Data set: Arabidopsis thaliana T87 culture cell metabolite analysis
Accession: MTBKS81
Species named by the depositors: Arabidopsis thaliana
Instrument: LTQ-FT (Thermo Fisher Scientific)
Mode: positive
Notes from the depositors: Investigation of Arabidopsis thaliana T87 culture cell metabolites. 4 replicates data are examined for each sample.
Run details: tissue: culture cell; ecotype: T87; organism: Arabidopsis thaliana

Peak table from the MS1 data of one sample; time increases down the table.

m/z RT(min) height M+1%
208.040 5.04 7.2e4 -
265.015 5.05 7.4e4 -
208.039 5.07 6.7e4 -
296.970 5.08 4.5e4 -
280.993 5.11 1.5e5 -
213.018 5.14 6.7e4 -
257.976 5.17 5.9e4 -
294.263 5.17 5.2e4 -
213.018 5.20 8.4e4 -
265.015 5.20 7.9e4 -
333.158 5.20 5.5e4 -
257.978 5.26 5.6e4 -
241.999 5.28 4.9e4 -
265.016 5.35 7.1e4 -
333.158 5.40 5.1e4 -
257.977 5.41 8.3e4 -
317.181 5.41 4.1e4 -
213.018 5.43 6.2e4 -
953.435 5.46 4.4e4 -
294.263 5.50 6.1e4 -
294.264 5.50 5.7e4 -
249.206 5.53 5.1e4 -
287.162 5.59 2.0e5 14
287.159 5.65 5.2e4 -
526.758 5.67 4.8e4 -
542.732 5.68 1.1e5 -
626.694 5.68 7.0e4 -
694.681 5.68 5.1e4 -
628.692 5.68 5.1e4 -
778.643 5.68 5.0e4 -
710.655 5.70 7.9e4 -
712.654 5.70 5.4e4 -
544.731 5.71 5.9e4 -
610.720 5.71 4.3e4 -
794.616 5.73 5.9e4 -
766.528 5.81 5.2e4 -
684.564 5.81 4.6e4 -
682.567 5.81 4.4e4 -
608.634 5.82 6.4e4 -
524.672 5.82 5.8e4 -
